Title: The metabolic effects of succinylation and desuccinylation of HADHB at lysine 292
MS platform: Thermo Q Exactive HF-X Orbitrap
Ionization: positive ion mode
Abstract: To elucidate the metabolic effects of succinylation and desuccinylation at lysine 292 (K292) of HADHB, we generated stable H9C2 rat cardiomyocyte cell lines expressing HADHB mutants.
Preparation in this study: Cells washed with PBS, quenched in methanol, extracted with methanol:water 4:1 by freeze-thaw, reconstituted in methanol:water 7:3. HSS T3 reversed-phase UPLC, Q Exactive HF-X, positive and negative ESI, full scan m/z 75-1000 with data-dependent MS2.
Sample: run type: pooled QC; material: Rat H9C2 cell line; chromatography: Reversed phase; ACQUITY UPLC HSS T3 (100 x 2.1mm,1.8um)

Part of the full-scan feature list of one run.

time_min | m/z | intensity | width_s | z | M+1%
0.57 | 94.0456 | 2.9e7 | 2 | - | -
0.59 | 94.0456 | 4.6e7 | 4 | - | -
0.59 | 165.0512 | 3.6e7 | 5 | 1 | 13
0.59 | 89.1079 | 2.3e7 | 7 | 1 | 5
0.59 | 82.5376 | 2.2e7 | 5 | - | -
0.59 | 123.0406 | 1.5e7 | 5 | - | -
0.61 | 84.0812 | 2.2e7 | 6 | 1 | 6
0.61 | 229.0990 | 1.0e7 | 4 | 3 | 28
0.62 | 112.1125 | 3.4e7 | 7 | 1 | 8
0.63 | 129.1386 | 4.7e7 | 7 | 1 | 9
0.64 | 168.1466 | 1.5e7 | 5 | - | -
0.66 | 268.9976 | 1.3e9 | 4 | 1 | 7
0.66 | 186.9958 | 8.7e8 | 4 | 1 | 4
0.66 | 351.0008 | 4.5e8 | 4 | 1 | 9
0.66 | 433.0030 | 4.4e8 | 3 | 1 | 11
0.66 | 515.0078 | 4.1e8 | 3 | 1 | 13
0.66 | 597.0137 | 2.2e8 | 3 | 1 | 15
0.66 | 679.0117 | 1.8e8 | 3 | 1 | 17
0.66 | 761.0183 | 1.2e8 | 3 | 1 | 21
0.66 | 843.0174 | 8.9e7 | 3 | - | -
0.66 | 284.9729 | 6.7e7 | 4 | 1 | 9
0.66 | 366.9754 | 3.4e7 | 4 | 1 | 9
0.66 | 202.9697 | 3.4e7 | 4 | 1 | 7
0.66 | 638.0125 | 3.1e7 | 3 | - | -
0.66 | 448.9802 | 3.0e7 | 3 | 1 | 11
0.66 | 720.0134 | 2.8e7 | 2 | 2 | 44
0.66 | 530.9839 | 2.8e7 | 3 | - | -
0.66 | 802.0233 | 2.1e7 | 2 | - | -
0.66 | 612.9870 | 1.8e7 | 3 | - | -
0.66 | 556.0102 | 1.8e7 | 2 | - | -
0.66 | 96.0424 | 1.8e7 | 13 | - | -
0.66 | 884.0273 | 1.5e7 | 2 | - | -
0.66 | 217.0477 | 1.2e7 | 7 | 1 | 13
0.66 | 130.0867 | 1.0e7 | 6 | - | -
0.66 | 679.5179 | 1.0e7 | 2 | - | -
0.67 | 104.9928 | 9.4e8 | 5 | 1 | 2
0.67 | 185.1147 | 8.5e7 | 8 | - | -
0.67 | 301.1416 | 3.8e7 | 7 | 1 | 15
0.67 | 146.0185 | 2.1e7 | 5 | - | -
0.67 | 120.9662 | 1.1e7 | 5 | - | -
0.68 | 146.1655 | 1.6e8 | 7 | 1 | 7
0.68 | 350.9184 | 5.6e7 | 2 | - | -
0.69 | 142.9482 | 4.1e8 | 3 | - | -
0.69 | 164.9300 | 4.0e8 | 4 | - | -
0.69 | 203.2231 | 2.7e7 | 4 | - | -
0.69 | 180.9038 | 2.4e7 | 15 | - | -
0.69 | 186.9121 | 1.5e7 | 3 | - | -
0.69 | 158.9220 | 1.3e7 | 3 | - | -
0.69 | 183.9749 | 1.2e7 | 2 | - | -
0.71 | 222.8889 | 6.1e7 | 3 | - | -
0.71 | 244.9537 | 6.0e7 | 3 | - | -
0.71 | 224.8855 | 1.9e7 | 3 | - | -
0.71 | 246.9510 | 1.9e7 | 3 | - | -
0.71 | 282.9090 | 1.8e7 | 2 | - | -
0.71 | 200.9067 | 1.6e7 | 3 | - | -
0.71 | 302.9128 | 1.5e7 | 2 | - | -
0.71 | 244.8712 | 1.3e7 | 2 | - | -
0.71 | 302.8288 | 1.3e7 | 2 | - | -
0.71 | 402.8036 | 1.1e7 | 2 | - | -
0.71 | 304.9102 | 1.0e7 | 3 | - | -
0.72 | 280.8464 | 5.2e7 | 13 | - | -
0.72 | 258.8646 | 3.4e7 | 7 | - | -
0.72 | 282.8451 | 3.2e7 | 8 | - | -
0.72 | 456.7167 | 2.4e7 | 6 | - | -
0.72 | 260.8630 | 2.1e7 | 7 | - | -
0.72 | 514.6795 | 1.8e7 | 7 | - | -
0.72 | 458.7159 | 1.6e7 | 7 | - | -
0.72 | 316.8224 | 1.6e7 | 6 | - | -
0.72 | 318.8205 | 1.6e7 | 6 | - | -
0.72 | 516.6752 | 1.5e7 | 6 | - | -
0.72 | 376.7782 | 1.3e7 | 6 | - | -
0.73 | 574.6341 | 1.4e7 | 6 | - | -
0.73 | 632.5959 | 1.2e7 | 5 | - | -
0.73 | 340.8222 | 1.1e7 | 14 | - | -
0.73 | 434.7389 | 1.1e7 | 6 | - | -
0.74 | 80.9486 | 4.0e8 | 7 | - | -
0.74 | 82.9455 | 1.5e8 | 7 | - | -
0.74 | 256.8199 | 1.4e8 | 5 | - | -
0.74 | 138.9068 | 1.1e8 | 6 | - | -
0.74 | 254.8234 | 1.1e8 | 5 | - | -
0.74 | 196.8654 | 1.0e8 | 6 | - | -
0.74 | 198.8627 | 9.8e7 | 6 | - | -
0.74 | 96.9224 | 8.3e7 | 13 | - | -
0.74 | 314.7800 | 8.0e7 | 5 | - | -
0.74 | 140.9035 | 7.5e7 | 6 | - | -
0.74 | 258.8174 | 6.9e7 | 5 | - | -
0.74 | 372.7369 | 5.8e7 | 5 | - | -
0.74 | 316.7771 | 5.6e7 | 5 | - | -
0.74 | 312.7812 | 5.2e7 | 5 | - | -
0.74 | 374.7342 | 5.1e7 | 5 | - | -
0.74 | 430.6961 | 4.5e7 | 4 | - | -
0.74 | 432.6941 | 4.3e7 | 5 | - | -
0.74 | 272.7956 | 3.4e7 | 4 | - | -
0.74 | 98.9194 | 3.2e7 | 12 | - | -
0.74 | 370.7402 | 3.2e7 | 5 | - | -
0.74 | 200.8586 | 3.1e7 | 6 | - | -
0.74 | 490.6517 | 3.0e7 | 4 | - | -
0.74 | 270.7970 | 3.0e7 | 4 | - | -
0.74 | 488.6564 | 2.6e7 | 4 | - | -
0.74 | 330.7536 | 2.4e7 | 4 | - | -
0.74 | 338.8249 | 2.4e7 | 14 | - | -
0.74 | 434.6911 | 2.3e7 | 4 | - | -
0.74 | 376.7320 | 2.2e7 | 4 | - | -
0.74 | 388.7109 | 2.1e7 | 4 | - | -
0.74 | 548.6123 | 2.1e7 | 4 | - | -
0.74 | 336.8256 | 2.0e7 | 14 | - | -
0.74 | 446.6716 | 1.9e7 | 4 | - | -
0.74 | 448.6694 | 1.9e7 | 4 | - | -
0.74 | 332.7515 | 1.9e7 | 4 | - | -
0.74 | 492.6474 | 1.8e7 | 4 | - | -
0.74 | 390.7087 | 1.8e7 | 4 | - | -
0.74 | 428.6975 | 1.8e7 | 4 | - | -
0.74 | 274.7920 | 1.8e7 | 4 | - | -
0.74 | 606.5703 | 1.7e7 | 4 | - | -
0.74 | 318.7748 | 1.6e7 | 5 | - | -
0.74 | 550.6115 | 1.6e7 | 4 | - | -
0.74 | 328.7574 | 1.6e7 | 4 | - | -
0.74 | 546.6136 | 1.6e7 | 4 | - | -
0.74 | 260.8157 | 1.5e7 | 5 | - | -
0.74 | 394.7858 | 1.4e7 | 14 | - | -
0.74 | 608.5638 | 1.4e7 | 4 | - | -
0.74 | 142.9005 | 1.4e7 | 6 | - | -
0.74 | 112.8959 | 1.3e7 | 4 | - | -
0.74 | 564.5821 | 1.3e7 | 4 | - | -
0.74 | 454.7396 | 1.2e7 | 12 | - | -
0.74 | 504.6289 | 1.2e7 | 4 | - | -
0.74 | 386.7144 | 1.2e7 | 4 | - | -
0.74 | 604.5697 | 1.2e7 | 4 | - | -
0.74 | 154.8808 | 1.1e7 | 5 | - | -
0.74 | 486.6562 | 1.0e7 | 4 | - | -
0.76 | 261.0873 | 1.6e8 | 4 | 1 | 9
0.76 | 283.0699 | 5.2e7 | 4 | 1 | 9
0.76 | 214.8365 | 2.1e7 | 4 | - | -
0.76 | 212.8396 | 2.1e7 | 4 | - | -
0.76 | 506.6252 | 1.5e7 | 4 | - | -
0.77 | 104.1074 | 4.2e8 | 3 | 1 | 5
0.77 | 203.0522 | 4.8e7 | 5 | - | -
0.77 | 277.0628 | 1.2e7 | 4 | - | -
0.78 | 132.0771 | 2.3e8 | 3 | 1 | 4
0.78 | 154.0586 | 6.2e7 | 4 | - | -
0.78 | 116.0712 | 5.8e7 | 3 | - | -
0.78 | 137.0711 | 4.9e7 | 4 | - | -
0.78 | 136.0483 | 2.9e7 | 4 | - | -
0.78 | 406.1318 | 2.3e7 | 3 | 1 | 15
0.78 | 138.0523 | 2.2e7 | 4 | - | -
0.78 | 192.0240 | 1.4e7 | 9 | - | -
0.79 | 136.0619 | 1.9e7 | 2 | - | -
0.79 | 160.0343 | 1.2e7 | 5 | - | -
0.81 | 174.0141 | 2.6e7 | 3 | - | -
0.81 | 162.0503 | 1.8e7 | 4 | - | -
0.81 | 396.7856 | 1.7e7 | 14 | - | -
0.82 | 220.9090 | 8.6e7 | 10 | 1 | 3
0.82 | 278.8686 | 4.0e7 | 14 | - | -
0.82 | 280.8643 | 3.7e7 | 14 | - | -
0.82 | 236.8841 | 1.5e7 | 14 | - | -
0.82 | 176.0662 | 1.3e7 | 4 | - | -
0.82 | 478.7884 | 1.2e7 | 8 | - | -
0.82 | 139.1461 | 1.0e7 | 5 | - | -
0.83 | 104.9928 | 4.4e8 | 6 | 1 | 2
0.83 | 186.9959 | 1.4e8 | 4 | 1 | 4
0.83 | 244.9537 | 1.0e8 | 5 | 1 | 5
0.83 | 162.9510 | 6.5e7 | 10 | - | -
0.83 | 268.9977 | 5.2e7 | 4 | - | -
0.83 | 302.9134 | 2.6e7 | 5 | - | -
0.83 | 146.0186 | 2.2e7 | 5 | - | -
0.83 | 164.9472 | 2.0e7 | 11 | - | -
0.83 | 304.9102 | 1.7e7 | 5 | - | -
0.83 | 360.8722 | 1.6e7 | 6 | - | -
0.83 | 420.8308 | 1.4e7 | 9 | - | -
0.83 | 362.8689 | 1.3e7 | 7 | - | -
0.83 | 326.9572 | 1.3e7 | 4 | - | -
0.83 | 260.9286 | 1.3e7 | 5 | - | -
0.83 | 120.9662 | 1.1e7 | 6 | - | -
0.83 | 238.8810 | 1.1e7 | 10 | - | -
0.83 | 246.9328 | 1.0e7 | 5 | - | -
0.83 | 442.8753 | 1.0e7 | 4 | - | -
0.84 | 135.0033 | 8.7e7 | 5 | 1 | 4
0.84 | 121.9744 | 1.7e7 | 14 | - | -
0.84 | 418.8281 | 1.3e7 | 7 | - | -
0.86 | 80.9486 | 2.8e8 | 8 | - | -
0.86 | 282.8630 | 1.2e7 | 14 | - | -
0.87 | 82.9456 | 1.0e8 | 8 | - | -
0.89 | 105.0425 | 3.6e7 | 12 | 1 | 6
0.92 | 158.1654 | 1.8e7 | 7 | 1 | 9
0.92 | 227.1259 | 1.7e7 | 15 | 1 | 12
0.94 | 384.9166 | 1.1e7 | 2 | - | -
0.96 | 146.1654 | 4.7e8 | 5 | 1 | 8
0.96 | 261.0873 | 2.6e8 | 4 | 1 | 9
0.96 | 154.0586 | 5.0e7 | 3 | - | -
0.96 | 283.0698 | 4.9e7 | 5 | - | -
0.96 | 148.0038 | 3.2e7 | 4 | - | -
0.96 | 206.0552 | 3.2e7 | 9 | - | -
0.96 | 343.1441 | 2.9e7 | 3 | 2 | 29
0.96 | 84.0811 | 2.8e7 | 3 | 1 | 7
0.96 | 169.0585 | 2.7e7 | 4 | - | -
0.96 | 110.0205 | 2.7e7 | 3 | - | -
0.96 | 169.9861 | 1.8e7 | 16 | - | -
0.96 | 164.0293 | 1.8e7 | 5 | - | -
0.96 | 215.2229 | 1.7e7 | 4 | - | -
0.96 | 168.1471 | 1.7e7 | 4 | - | -
0.96 | 197.0004 | 1.7e7 | 3 | - | -
0.96 | 191.0407 | 1.4e7 | 16 | - | -
0.96 | 89.1079 | 1.3e7 | 8 | - | -
0.96 | 94.0456 | 1.3e7 | 2 | - | -
0.96 | 98.5125 | 1.3e7 | 3 | - | -
0.96 | 111.0207 | 1.1e7 | 3 | - | -
0.96 | 277.0628 | 1.1e7 | 4 | - | -
0.97 | 132.0771 | 6.9e8 | 4 | 1 | 5
0.97 | 116.0711 | 3.1e8 | 5 | 1 | 5
0.97 | 239.1052 | 2.5e8 | 3 | 1 | 9
0.97 | 148.0607 | 1.2e8 | 2 | - | -
0.97 | 129.1386 | 1.2e8 | 4 | 1 | 8
0.97 | 120.0657 | 1.1e8 | 3 | - | -
0.97 | 112.1125 | 8.6e7 | 4 | 1 | 8
0.97 | 147.0764 | 6.4e7 | 3 | - | -
0.97 | 90.0554 | 6.2e7 | 3 | - | -
0.97 | 114.0664 | 5.9e7 | 8 | 1 | 3
0.97 | 229.0991 | 4.3e7 | 3 | 3 | 28
0.97 | 184.0733 | 4.1e7 | 3 | - | -
0.97 | 203.2231 | 3.0e7 | 4 | 1 | 12
0.97 | 205.4382 | 2.6e7 | 2 | - | -
0.97 | 133.0594 | 2.2e7 | 3 | - | -
0.97 | 102.1158 | 2.0e7 | 2 | - | -
0.97 | 406.1317 | 1.8e7 | 4 | 1 | 13
0.97 | 200.7659 | 1.5e7 | 2 | - | -
0.97 | 76.0400 | 1.1e7 | 9 | - | -
0.97 | 126.0222 | 1.1e7 | 4 | - | -
0.97 | 93.6022 | 1.0e7 | 2 | - | -
0.97 | 106.0504 | 1.0e7 | 3 | - | -
0.98 | 265.1116 | 5.1e7 | 4 | 1 | 13
0.98 | 84.0450 | 2.3e7 | 23 | - | -
0.98 | 122.0713 | 1.7e7 | 4 | - | -
0.99 | 83.0609 | 3.4e7 | 7 | 1 | 5
0.99 | 140.0109 | 2.7e7 | 5 | - | -
1.01 | 98.9845 | 2.1e8 | 11 | - | -
1.01 | 163.0392 | 2.2e7 | 124 | - | -
1.01 | 88.0763 | 2.2e7 | 74 | 1 | 6
1.03 | 89.0713 | 1.3e7 | 17 | - | -
1.07 | 204.1233 | 1.5e7 | 3 | 1 | 10
1.08 | 118.0865 | 1.5e8 | 11 | 1 | 4
1.09 | 162.0758 | 2.4e7 | 5 | 1 | 6
1.09 | 217.0683 | 2.3e7 | 5 | 1 | 9
1.11 | 103.0393 | 4.5e7 | 9 | 1 | 4
1.11 | 89.0240 | 1.2e7 | 10 | - | -
1.12 | 262.9062 | 2.6e7 | 11 | - | -
1.12 | 120.9662 | 1.4e7 | 4 | - | -
1.12 | 382.8656 | 1.4e7 | 3 | - | -
1.13 | 146.1654 | 1.4e8 | 4 | 1 | 7
1.13 | 129.1387 | 3.0e7 | 4 | - | -
1.13 | 265.1116 | 2.8e7 | 2 | - | -
1.13 | 112.1125 | 2.0e7 | 5 | - | -
1.13 | 175.0587 | 1.5e7 | 4 | - | -
1.13 | 205.4382 | 1.2e7 | 3 | - | -
1.14 | 153.0770 | 7.8e8 | 4 | 1 | 4
1.14 | 150.0584 | 3.4e8 | 4 | 1 | 6
1.14 | 136.0511 | 1.2e8 | 4 | 1 | 4
1.14 | 133.0319 | 5.2e7 | 4 | - | -
1.14 | 107.0720 | 3.4e7 | 4 | - | -
1.14 | 171.1496 | 3.0e7 | 4 | - | -
1.14 | 204.0635 | 2.8e7 | 5 | - | -
1.14 | 219.0418 | 2.2e7 | 4 | - | -
1.14 | 203.2232 | 1.8e7 | 9 | - | -
1.14 | 104.0533 | 1.4e7 | 4 | - | -
1.14 | 152.0321 | 1.1e7 | 4 | - | -
1.16 | 182.0811 | 1.1e9 | 4 | 1 | 9
1.16 | 136.0620 | 6.6e8 | 3 | 1 | 5
1.16 | 308.0902 | 2.9e8 | 4 | 1 | 13
1.16 | 136.0755 | 2.1e8 | 4 | 1 | 7
1.16 | 165.0546 | 1.9e8 | 4 | 1 | 8
1.16 | 123.0443 | 9.0e7 | 4 | 1 | 6
1.16 | 130.0501 | 8.8e7 | 13 | 1 | 6
1.16 | 307.0823 | 8.3e7 | 4 | 2 | 19
1.16 | 348.0705 | 6.4e7 | 4 | 1 | 13
1.16 | 330.0734 | 5.3e7 | 4 | 1 | 12
1.16 | 664.1149 | 4.3e7 | 4 | 1 | 24
1.16 | 148.0423 | 4.2e7 | 4 | - | -
1.16 | 147.0440 | 3.8e7 | 4 | - | -
1.16 | 91.0549 | 3.8e7 | 4 | - | -
1.16 | 119.0492 | 3.8e7 | 4 | - | -
1.16 | 95.0498 | 3.6e7 | 4 | - | -
1.16 | 613.1594 | 3.0e7 | 4 | 1 | 27
1.16 | 137.0460 | 2.7e7 | 4 | - | -
1.16 | 124.0394 | 2.4e7 | 3 | - | -
1.16 | 428.0365 | 2.4e7 | 12 | - | -
1.16 | 163.1231 | 1.4e7 | 5 | - | -
1.16 | 137.0590 | 1.3e7 | 4 | - | -
1.16 | 332.5625 | 1.3e7 | 4 | - | -
1.16 | 113.0351 | 1.2e7 | 16 | - | -
1.16 | 191.0482 | 1.2e7 | 4 | - | -
1.17 | 132.1018 | 3.3e9 | 8 | 1 | 7
1.17 | 86.0969 | 9.6e8 | 7 | 1 | 6
1.17 | 153.0344 | 7.9e8 | 5 | 1 | 9
1.17 | 170.0611 | 5.7e8 | 5 | 1 | 10
1.17 | 125.0397 | 3.4e8 | 5 | 1 | 8
1.17 | 97.0454 | 3.5e7 | 5 | - | -
1.17 | 124.0556 | 1.7e7 | 4 | - | -
1.17 | 133.0990 | 1.5e7 | 7 | - | -
1.17 | 80.0500 | 1.2e7 | 170 | - | -
1.18 | 194.0610 | 1.1e7 | 4 | - | -
1.21 | 139.1461 | 2.1e9 | 6 | 1 | 7
1.21 | 93.1407 | 5.7e8 | 6 | 1 | 6
1.22 | 138.1395 | 3.4e7 | 6 | - | -
1.22 | 154.0847 | 1.3e7 | 5 | - | -
1.23 | 142.9482 | 2.9e7 | 11 | - | -
1.23 | 132.0926 | 1.9e7 | 8 | - | -
1.23 | 156.1384 | 1.3e7 | 13 | - | -
1.26 | 218.1384 | 2.8e7 | 13 | 1 | 12
1.28 | 307.0823 | 5.9e7 | 5 | 2 | 27
1.28 | 613.1590 | 1.1e7 | 5 | - | -
1.29 | 155.9740 | 1.1e7 | 58 | - | -
1.31 | 182.0811 | 1.8e8 | 3 | - | -
1.31 | 136.0755 | 3.2e7 | 3 | - | -
1.31 | 165.0548 | 2.8e7 | 4 | 1 | 9
1.31 | 123.0446 | 1.4e7 | 4 | - | -
1.33 | 284.0982 | 3.4e7 | 9 | 1 | 12
1.33 | 152.0564 | 3.2e7 | 9 | 1 | 6
1.36 | 123.0553 | 1.8e8 | 5 | 1 | 6
1.36 | 176.0375 | 3.3e7 | 8 | 1 | 7
1.36 | 86.0606 | 1.1e7 | 11 | - | -
1.36 | 89.0713 | 1.1e7 | 8 | - | -
1.37 | 226.1239 | 1.5e7 | 7 | - | -
1.38 | 226.6289 | 2.2e7 | 5 | - | -
1.38 | 221.0922 | 1.0e7 | 7 | 1 | 13
1.39 | 140.0108 | 1.5e7 | 60 | - | -
1.42 | 147.1128 | 1.4e7 | 129 | - | -
1.43 | 173.0790 | 2.5e7 | 7 | 1 | 7
1.47 | 162.0582 | 1.3e7 | 11 | - | -
1.49 | 197.0004 | 3.6e7 | 94 | - | -
1.49 | 367.1496 | 3.4e7 | 10 | 1 | 22
1.49 | 205.0643 | 2.6e7 | 8 | 1 | 6
1.51 | 268.1048 | 9.6e8 | 8 | 1 | 12
1.51 | 136.0619 | 1.5e8 | 8 | 1 | 6
1.59 | 279.1588 | 1.8e7 | 134 | - | -
1.62 | 149.0235 | 3.0e7 | 146 | - | -
1.62 | 84.0812 | 1.3e7 | 7 | - | -
1.73 | 84.0812 | 1.5e7 | 9 | - | -
1.75 | 188.0683 | 1.7e7 | 10 | 1 | 13
1.77 | 166.0861 | 2.2e9 | 10 | 1 | 10
1.77 | 120.0813 | 1.0e9 | 10 | 1 | 9
1.77 | 103.0545 | 1.2e8 | 9 | 1 | 9
1.77 | 95.0498 | 2.8e7 | 9 | 1 | 6
1.77 | 131.0492 | 2.2e7 | 9 | 1 | 11
1.77 | 107.0494 | 2.1e7 | 10 | 1 | 10
1.77 | 118.0652 | 2.1e7 | 10 | 1 | 7
1.77 | 149.0599 | 1.8e7 | 10 | - | -
1.77 | 210.0506 | 1.7e7 | 10 | - | -
1.77 | 91.0548 | 1.5e7 | 10 | - | -
1.77 | 203.2232 | 1.3e7 | 51 | - | -
1.83 | 102.1157 | 3.1e7 | 59 | - | -
1.83 | 85.0891 | 1.3e7 | 31 | - | -
1.83 | 122.0966 | 9.9e6 | 25 | - | -
1.85 | 84.0812 | 1.2e7 | 22 | - | -
1.89 | 93.6022 | 1.2e7 | 54 | - | -
1.89 | 89.0713 | 1.1e7 | 307 | - | -
1.92 | 102.0555 | 3.1e7 | 104 | - | -
1.93 | 267.1087 | 1.2e7 | 7 | - | -
1.98 | 100.0759 | 1.2e7 | 13 | - | -
2.03 | 202.1077 | 1.1e7 | 8 | 1 | 10
2.04 | 220.1179 | 2.9e8 | 8 | 1 | 9
2.04 | 242.1000 | 7.0e7 | 9 | 1 | 10
2.04 | 217.1045 | 5.3e7 | 7 | 1 | 8
2.04 | 195.1232 | 1.8e7 | 7 | 1 | 10
2.22 | 187.1443 | 3.5e7 | 5 | 1 | 11
2.24 | 163.1165 | 1.1e7 | 7 | - | -
2.25 | 210.1289 | 9.5e8 | 6 | 1 | 12
2.25 | 192.0953 | 5.0e8 | 6 | - | -
2.25 | 193.1012 | 2.7e8 | 6 | 1 | 9
2.25 | 191.0890 | 1.2e8 | 6 | - | -
2.25 | 209.1224 | 7.7e7 | 6 | - | -
2.25 | 150.0851 | 3.2e7 | 6 | - | -
2.25 | 232.1103 | 2.3e7 | 7 | 1 | 12
2.25 | 148.1058 | 1.9e7 | 6 | - | -
2.25 | 122.0902 | 1.8e7 | 6 | - | -
2.25 | 164.1232 | 1.3e7 | 7 | 1 | 10
2.25 | 151.0914 | 1.2e7 | 6 | - | -
2.25 | 136.1062 | 1.0e7 | 7 | - | -
2.26 | 227.0783 | 1.5e7 | 7 | 1 | 20
2.28 | 205.0974 | 6.9e8 | 6 | 1 | 12
2.28 | 188.0710 | 5.6e8 | 6 | 1 | 12
2.28 | 132.0814 | 1.4e7 | 6 | - | -
2.29 | 146.0602 | 4.3e7 | 6 | 1 | 11
2.29 | 118.0652 | 3.1e7 | 10 | 1 | 9
2.29 | 144.0805 | 2.6e7 | 6 | - | -
2.29 | 159.0920 | 2.0e7 | 6 | 1 | 12
2.29 | 170.0600 | 1.2e7 | 7 | 1 | 16
2.34 | 566.8861 | 1.7e7 | 4 | - | -
2.34 | 567.0889 | 1.6e7 | 5 | - | -
2.34 | 566.6908 | 1.2e7 | 4 | 1 | 13
2.34 | 231.1699 | 1.0e7 | 5 | 1 | 15
2.35 | 146.1176 | 2.8e7 | 7 | 1 | 8
2.36 | 200.0473 | 8.9e8 | 5 | 1 | 10
2.36 | 154.0422 | 2.5e8 | 5 | 1 | 9
2.36 | 176.0739 | 2.5e7 | 5 | 1 | 8
2.36 | 119.0734 | 1.2e7 | 5 | - | -
2.38 | 261.1303 | 3.4e7 | 5 | 1 | 11
2.38 | 239.1490 | 2.9e7 | 5 | 1 | 11
2.38 | 273.1685 | 1.4e7 | 4 | 2 | 26
2.38 | 256.1758 | 1.1e7 | 5 | 1 | 11
2.44 | 219.0803 | 1.2e7 | 6 | 1 | 11
2.60 | 83.0609 | 8.8e7 | 84 | - | -
